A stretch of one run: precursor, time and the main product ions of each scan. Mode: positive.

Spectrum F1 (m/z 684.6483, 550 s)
ms2 <- data.frame(Mz = c(135.0059, 648.4150, 672.7178, 682.4195, 682.7626, 638.5411, 675.6111, 682.3779, 682.0765, 671.2218, 682.4871, 679.5582, 494.8613, 667.4663, 174.9390, 431.9074, 443.4640, 107.0062, 311.2815, 651.1288, 311.6643, 517.0704),
  rel = c(100, 70, 66, 63, 63, 62, 62, 61, 60, 58, 54, 53, 52, 51, 49, 48, 48, 47, 47, 47, 46, 46))

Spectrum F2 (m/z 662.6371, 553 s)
ms2 <- data.frame(Mz = c(226.9447, 200.0073, 660.3510, 660.8777, 244.9771, 311.2843, 593.4950, 659.7681, 660.7346, 660.9494, 648.5306, 659.9633, 661.0261, 659.0119, 303.9936, 528.8693, 537.4108, 660.4692, 394.9310, 660.5811, 660.8113, 135.0057),
  rel = c(100, 76, 74, 69, 67, 67, 67, 67, 67, 65, 64, 64, 64, 62, 61, 60, 60, 60, 58, 58, 58, 57))

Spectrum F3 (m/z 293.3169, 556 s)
ms2 <- data.frame(Mz = c(160.1306, 226.9513, 158.9607, 111.9230, 279.1432, 273.2205, 291.1385, 90.9766, 161.0272, 274.2167, 148.9137, 161.1383, 263.1642, 280.9081, 291.1724),
  rel = c(100, 23, 23, 17, 16, 16, 16, 14, 14, 12, 12, 11, 10, 10, 4))

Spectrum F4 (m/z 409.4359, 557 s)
ms2 <- data.frame(Mz = c(270.9778, 407.1713, 134.0593, 368.4135, 135.0079, 407.1855, 107.9797, 349.2362, 278.1006, 301.2206, 358.9380, 371.1993, 340.1077, 323.1211, 350.7104, 397.7633, 404.8990, 221.2709),
  rel = c(100, 87, 79, 73, 63, 60, 59, 59, 49, 49, 49, 43, 40, 39, 33, 33, 31, 23))

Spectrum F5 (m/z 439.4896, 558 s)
ms2 <- data.frame(Mz = c(437.2407, 265.9611, 437.3202, 275.2244, 396.0309, 376.1654, 310.9860, 134.9964, 270.9724, 315.1089, 375.2281, 364.3000, 264.9431, 398.1801, 255.1244, 392.2975, 395.4648, 170.9895, 300.3647, 222.9643),
  rel = c(100, 51, 47, 39, 38, 37, 35, 34, 33, 33, 31, 29, 27, 25, 23, 23, 23, 19, 19, 11))

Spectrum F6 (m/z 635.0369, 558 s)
ms2 <- data.frame(Mz = c(226.9493, 430.9090, 498.9004, 158.9618, 632.8807, 633.4157, 566.8950, 628.2336, 362.9284, 163.0234, 611.3948, 632.8095, 591.8862, 599.4139, 432.8748, 600.4229, 367.1999, 431.9013, 499.9009, 110.9401, 159.9686, 197.0800),
  rel = c(100, 83, 76, 64, 64, 59, 57, 56, 54, 49, 49, 48, 40, 40, 37, 35, 35, 34, 34, 33, 33, 33))

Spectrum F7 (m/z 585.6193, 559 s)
ms2 <- data.frame(Mz = c(226.9560, 583.3503, 341.2493, 270.9703, 564.1768, 103.0012, 351.0116, 104.0541, 309.9861, 430.9220, 475.9365, 582.9819, 154.9272, 242.9198, 561.3397, 460.2374, 202.0806, 359.1371, 331.1645, 451.9250, 103.9546, 273.1611),
  rel = c(100, 83, 60, 59, 59, 54, 54, 51, 50, 50, 50, 50, 49, 49, 49, 47, 46, 46, 44, 44, 43, 43))

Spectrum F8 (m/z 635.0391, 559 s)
ms2 <- data.frame(Mz = c(430.9141, 362.9272, 294.9354, 444.7034, 226.9480, 498.9062, 633.4073, 598.3707, 256.1707, 632.8528, 553.2972, 375.1888, 632.3690, 227.9806, 622.7778, 259.1028, 569.3177, 199.0960, 295.1005, 428.8920, 632.1171, 227.0321),
  rel = c(100, 66, 40, 36, 35, 32, 29, 28, 28, 28, 27, 26, 25, 24, 24, 23, 23, 22, 22, 22, 22, 21))

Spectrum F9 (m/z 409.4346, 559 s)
ms2 <- data.frame(Mz = c(407.2762, 135.0007, 231.1766, 256.9644, 378.3329, 270.9732, 351.3473, 271.9752, 206.8981, 400.2827, 407.3324, 156.8104, 407.2239, 201.0748),
  rel = c(100, 94, 91, 89, 81, 75, 75, 68, 60, 58, 58, 47, 32, 23))

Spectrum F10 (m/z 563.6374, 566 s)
ms2 <- data.frame(Mz = c(430.9141, 313.3047, 226.9551, 362.9258, 158.9658, 498.9046, 561.4078, 560.9158, 309.9898, 529.3397, 119.1190, 430.9842, 194.9707, 487.4244, 265.7499, 360.6927, 474.2859, 314.3069, 371.3560, 97.0985, 291.8996, 233.1718),
  rel = c(100, 67, 67, 52, 31, 30, 30, 27, 26, 26, 25, 25, 24, 23, 23, 23, 23, 22, 22, 21, 21, 20))

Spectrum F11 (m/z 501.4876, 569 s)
ms2 <- data.frame(Mz = c(362.9252, 158.9593, 226.9478, 430.9147, 499.3434, 437.2305, 432.9155, 499.2980, 227.9485, 320.1395, 456.8340, 499.3147, 498.6096, 357.3356, 459.2161, 294.9367, 370.7451, 431.9249, 499.3730, 254.9229, 333.1217, 435.1608),
  rel = c(100, 99, 97, 71, 69, 60, 45, 42, 41, 39, 37, 36, 35, 33, 33, 32, 31, 30, 29, 28, 28, 28))

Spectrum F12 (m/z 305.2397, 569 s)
ms2 <- data.frame(Mz = c(251.9040, 238.9061, 211.0396, 239.8605, 303.1104, 118.9926, 303.1415, 200.1300, 219.1819, 303.1873),
  rel = c(100, 86, 85, 78, 76, 74, 69, 62, 57, 55))

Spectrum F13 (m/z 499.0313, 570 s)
ms2 <- data.frame(Mz = c(226.9509, 430.9063, 158.9653, 497.4137, 362.9225, 477.9743, 362.9961, 409.1318, 208.9459, 172.1797, 294.9464, 198.2257, 139.0977, 367.0908, 404.9565, 463.7769, 341.1816, 458.9398, 490.3919, 349.7958, 496.4033, 231.0546),
  rel = c(100, 48, 40, 38, 32, 24, 23, 21, 21, 20, 19, 19, 18, 18, 18, 17, 17, 17, 16, 16, 16, 15))

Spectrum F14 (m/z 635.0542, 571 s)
ms2 <- data.frame(Mz = c(362.9248, 430.9156, 498.8893, 226.9550, 431.9271, 610.3766, 128.9519, 287.1547, 579.4106, 294.9350, 633.4268, 325.1184, 619.5023, 633.4731, 481.3741, 549.3517, 161.0139, 432.8765, 569.3635, 596.2529, 627.9708, 569.1343),
  rel = c(100, 77, 42, 37, 33, 32, 32, 27, 27, 26, 25, 25, 23, 23, 22, 22, 22, 22, 22, 22, 22, 21))

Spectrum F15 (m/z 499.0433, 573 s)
ms2 <- data.frame(Mz = c(226.9524, 497.4120, 362.9231, 497.3293, 358.7012, 158.9621, 249.1819, 363.9286, 228.9868, 135.0068, 296.9474, 156.9888, 294.9364, 295.8785, 467.2880, 300.9177, 327.0578, 497.2361, 454.9179, 190.8787, 375.0939, 320.8668),
  rel = c(100, 84, 25, 20, 15, 13, 12, 11, 11, 10, 10, 9, 9, 9, 9, 9, 9, 9, 8, 8, 8, 8))

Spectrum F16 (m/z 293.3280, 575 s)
ms2 <- data.frame(Mz = c(160.1311, 158.9633, 226.9497, 161.1301, 146.9586, 140.1099, 129.0502, 235.1389, 273.2169, 291.2128, 139.1693, 206.0771, 230.7805),
  rel = c(100, 57, 28, 20, 14, 13, 13, 12, 11, 11, 9, 7, 4))

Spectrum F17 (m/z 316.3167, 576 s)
ms2 <- data.frame(Mz = c(90.9888, 100.0588, 208.0136, 138.0964, 281.1951, 299.7749, 257.1211, 314.1977, 256.2858, 223.0030, 316.3211),
  rel = c(100, 84, 82, 75, 70, 68, 54, 52, 43, 41, 38))

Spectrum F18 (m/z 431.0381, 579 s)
ms2 <- data.frame(Mz = c(226.9496, 280.1679, 346.3182, 362.9213, 253.0622, 320.8668, 133.1627, 227.9598, 429.2784, 158.9612, 294.9363, 429.3205, 153.9288, 227.0324, 228.2423, 345.1416, 390.1390, 213.1300, 90.9792, 287.2770, 228.0560, 229.1330),
  rel = c(100, 9, 9, 8, 8, 7, 7, 6, 6, 6, 6, 6, 6, 6, 6, 6, 6, 5, 5, 5, 4, 3))

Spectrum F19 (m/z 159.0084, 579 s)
ms2 <- data.frame(Mz = c(133.0318, 146.0849, 106.0699, 121.0845, 90.9792, 146.8597, 147.0913, 147.1131, 116.8588, 145.0711, 140.1382, 155.8431),
  rel = c(100, 87, 85, 79, 74, 74, 74, 70, 68, 66, 51, 32))

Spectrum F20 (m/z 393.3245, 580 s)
ms2 <- data.frame(Mz = c(391.1479, 236.2513, 256.9744, 323.0456, 318.8141, 263.9205, 390.9025, 158.9615, 229.0702, 391.1995, 224.1099),
  rel = c(100, 84, 80, 73, 69, 63, 63, 57, 57, 55, 53))

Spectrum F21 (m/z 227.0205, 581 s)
ms2 <- data.frame(Mz = c(143.9567, 171.0995, 197.1044, 158.9666, 205.1652, 113.0933, 186.9806, 198.1182, 161.9713),
  rel = c(100, 88, 84, 78, 60, 50, 38, 24, 22))

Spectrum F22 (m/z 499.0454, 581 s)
ms2 <- data.frame(Mz = c(226.9478, 294.9324, 158.9629, 227.9525, 487.2569, 320.8647, 497.2656, 90.9794, 428.0064, 135.0110, 298.3472, 496.8087, 321.1673, 278.7183, 296.9911, 430.9117, 228.9499, 229.0704, 362.9260, 388.8715, 226.8231, 458.9467),
  rel = c(100, 25, 18, 17, 16, 13, 12, 12, 11, 10, 10, 10, 10, 9, 9, 9, 9, 8, 8, 8, 7, 7))

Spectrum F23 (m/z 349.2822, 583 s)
ms2 <- data.frame(Mz = c(114.8886, 347.1643, 282.9503, 212.1239, 141.1369, 161.1318, 307.2776, 347.1235, 347.7429),
  rel = c(100, 92, 90, 85, 81, 56, 54, 42, 21))

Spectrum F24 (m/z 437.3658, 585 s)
ms2 <- data.frame(Mz = c(435.2353, 406.8998, 303.9073, 245.9662, 321.7282, 405.2077, 435.1799, 304.9698, 303.1377, 322.9107, 371.1423, 320.8704, 396.3521, 300.9831, 344.1238, 376.8415),
  rel = c(100, 72, 58, 54, 47, 47, 43, 42, 40, 40, 39, 38, 38, 34, 34, 29))

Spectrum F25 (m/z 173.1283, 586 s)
ms2 <- data.frame(Mz = c(128.1100, 160.1130, 158.9696, 107.9622, 129.8342, 146.8750),
  rel = c(100, 94, 86, 58, 38, 20))

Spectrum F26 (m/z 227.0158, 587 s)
ms2 <- data.frame(Mz = c(158.9650, 143.9644, 83.9705, 185.1095, 90.9780, 198.1133, 212.0926, 213.1313, 91.9808, 184.9840, 158.0228, 127.1120, 159.9650, 225.1368, 88.0131, 161.1676),
  rel = c(100, 21, 14, 14, 12, 12, 10, 10, 10, 10, 9, 9, 9, 8, 7, 7))

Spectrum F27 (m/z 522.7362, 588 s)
ms2 <- data.frame(Mz = c(520.5461, 521.2231, 494.2678, 317.0805, 451.1612, 184.8866, 387.1599, 520.8340, 448.9955, 453.9043, 374.9284, 165.0175, 207.9543, 434.8941, 453.7390, 520.3554, 456.8258, 288.8763, 446.4482, 479.9245, 192.0628, 299.3527),
  rel = c(100, 85, 84, 82, 81, 71, 70, 70, 66, 66, 62, 60, 60, 60, 60, 60, 55, 49, 49, 47, 45, 45))

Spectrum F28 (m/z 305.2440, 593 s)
ms2 <- data.frame(Mz = c(303.0964, 265.1379, 231.0748, 293.0778, 236.1172, 194.9605, 299.0835, 303.1788, 266.9880, 290.1350),
  rel = c(100, 51, 45, 45, 40, 38, 38, 37, 32, 26))

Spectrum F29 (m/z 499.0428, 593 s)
ms2 <- data.frame(Mz = c(430.9113, 226.9509, 90.9776, 362.9248, 158.9632, 468.2639, 363.9114, 364.9155, 496.3125, 497.3548, 497.2714, 458.2718, 497.2366, 294.9384, 456.8373, 165.0094, 270.2363, 106.0334, 429.3747, 463.2822, 496.5589, 98.0489),
  rel = c(100, 97, 67, 56, 50, 32, 30, 25, 24, 24, 23, 21, 21, 20, 20, 18, 18, 17, 17, 17, 17, 16))

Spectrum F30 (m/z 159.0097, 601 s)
ms2 <- data.frame(Mz = c(145.0762, 146.0831, 157.0580, 77.0356),
  rel = c(100, 100, 80, 70))

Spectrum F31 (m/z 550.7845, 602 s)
ms2 <- data.frame(Mz = c(232.2738, 371.9312, 536.4678, 244.2706, 177.1092, 298.3477, 296.3362, 503.4434, 466.6841, 221.0935, 299.3480, 490.0057, 476.4065, 390.9222, 310.0705, 152.0732, 497.1942, 471.9748, 537.6622, 117.9543, 298.0068),
  rel = c(100, 96, 91, 89, 85, 85, 83, 83, 80, 76, 76, 74, 72, 70, 59, 48, 48, 41, 41, 24, 20))

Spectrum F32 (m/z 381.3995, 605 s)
ms2 <- data.frame(Mz = c(379.2111, 175.9515, 243.9384, 379.3484, 379.2825, 378.2755),
  rel = c(100, 90, 81, 73, 63, 15))

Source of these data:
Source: Homo sapiens
MS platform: maXis
Material: skin swab
Method: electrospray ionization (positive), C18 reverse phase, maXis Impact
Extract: ethanol-water (1:1)
Clinical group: healthy
Data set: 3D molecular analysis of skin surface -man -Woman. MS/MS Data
